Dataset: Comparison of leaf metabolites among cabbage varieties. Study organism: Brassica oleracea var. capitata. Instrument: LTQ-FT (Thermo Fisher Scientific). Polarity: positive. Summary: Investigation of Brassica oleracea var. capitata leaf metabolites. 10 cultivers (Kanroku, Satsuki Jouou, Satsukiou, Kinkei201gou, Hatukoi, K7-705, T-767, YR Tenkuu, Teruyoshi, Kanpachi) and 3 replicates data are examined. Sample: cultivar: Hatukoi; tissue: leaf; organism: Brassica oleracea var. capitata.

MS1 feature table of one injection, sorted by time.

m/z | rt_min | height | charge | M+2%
1101.736 | 24.77 | 8.0e3 | - | -
381.035 | 24.80 | 2.9e4 | - | -
308.000 | 24.80 | 1.5e4 | - | -
850.544 | 24.83 | 1.4e4 | - | -
266.228 | 24.83 | 9.0e3 | - | -
377.032 | 24.87 | 1.3e4 | - | -
198.185 | 24.91 | 1.3e4 | - | -
282.279 | 24.91 | 7.8e3 | - | -
541.281 | 24.95 | 2.1e4 | - | -
818.396 | 24.95 | 8.0e3 | - | -
1104.703 | 24.98 | 9.9e3 | - | -
626.279 | 25.01 | 8.4e3 | - | -
142.097 | 25.04 | 1.1e4 | - | -
309.997 | 25.07 | 1.2e4 | - | -
1101.734 | 25.11 | 1.0e4 | - | -
493.117 | 25.15 | 1.3e4 | - | -
495.114 | 25.19 | 1.7e4 | - | -
249.206 | 25.19 | 1.6e4 | - | -
810.955 | 25.19 | 1.1e4 | - | -
978.263 | 25.22 | 2.6e4 | 1 | -
142.097 | 25.22 | 9.8e3 | - | -
640.285 | 25.25 | 8.9e3 | - | -
376.043 | 25.31 | 3.8e4 | - | -
382.029 | 25.31 | 2.0e4 | - | -
308.000 | 25.31 | 9.2e3 | - | -
224.185 | 25.34 | 1.6e4 | - | -
1102.738 | 25.34 | 7.9e3 | - | -
819.416 | 25.39 | 8.8e3 | - | -
382.029 | 25.43 | 2.4e4 | - | -
635.271 | 25.43 | 1.3e4 | - | -
709.478 | 25.43 | 9.6e3 | - | -
613.210 | 25.43 | 8.1e3 | - | -
726.505 | 25.43 | 7.7e3 | - | -
249.206 | 25.49 | 1.9e4 | - | -
199.029 | 25.49 | 1.3e4 | - | -
239.212 | 25.49 | 9.4e3 | - | -
551.351 | 25.52 | 3.0e4 | - | -
541.281 | 25.52 | 2.4e4 | - | -
380.037 | 25.52 | 1.5e4 | - | -
198.185 | 25.56 | 1.1e4 | - | -
